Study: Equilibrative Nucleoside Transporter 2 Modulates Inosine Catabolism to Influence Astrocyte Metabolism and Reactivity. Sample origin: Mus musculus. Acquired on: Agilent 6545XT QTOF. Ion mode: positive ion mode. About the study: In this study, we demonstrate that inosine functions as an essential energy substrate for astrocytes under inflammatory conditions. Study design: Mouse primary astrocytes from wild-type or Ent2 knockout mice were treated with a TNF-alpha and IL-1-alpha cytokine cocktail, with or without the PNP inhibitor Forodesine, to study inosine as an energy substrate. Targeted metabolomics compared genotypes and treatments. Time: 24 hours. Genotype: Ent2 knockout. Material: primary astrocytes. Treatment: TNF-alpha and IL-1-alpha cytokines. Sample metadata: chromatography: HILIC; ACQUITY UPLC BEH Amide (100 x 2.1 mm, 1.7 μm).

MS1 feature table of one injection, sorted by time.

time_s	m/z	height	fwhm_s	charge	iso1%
165	303.184	5.3e2	2	-	-
165	670.041	4.9e2	8	-	-
165	539.020	4.2e2	6	-	-
165	147.043	3.5e2	4	-	-
165	337.142	3.4e2	7	-	-
166	182.081	1.4e3	8	-	-
166	163.976	1.0e3	9	-	-
166	545.028	5.0e2	9	-	-
166	169.170	5.0e2	3	-	-
166	157.086	3.1e2	5	-	-
166	817.037	3.1e2	6	-	-
166	116.071	2.9e2	5	-	-
166	165.054	1.6e3	7	-	-
166	103.086	1.5e3	7	-	-
166	420.014	9.6e2	9	-	-
166	123.044	7.9e2	8	-	-
166	234.127	7.3e2	2	-	-
166	294.999	5.7e2	9	-	-
166	109.064	5.3e2	26	-	-
166	119.049	5.0e2	7	-	-
166	108.080	4.7e2	38	-	-
166	414.000	4.5e2	8	-	-
166	157.169	3.9e2	10	-	-
166	296.243	2.9e2	5	-	-
167	266.233	1.6e3	5	-	-
167	153.138	7.0e2	8	-	-
167	222.196	5.9e2	3	-	-
167	393.285	3.1e2	4	-	-
167	289.168	3.1e2	3	-	-
167	200.094	1.6e3	12	-	-
167	189.134	1.4e3	2	-	-
167	166.134	8.2e2	6	-	-
167	174.160	6.1e2	3	-	-
167	94.024	5.8e2	2	-	-
167	567.007	2.5e2	4	-	-
168	93.044	1.4e3	7	-	-
168	103.955	7.1e2	15	-	-
168	222.112	6.9e2	14	-	-
168	80.050	2.8e2	6	-	-
168	74.072	1.1e3	2	-	-
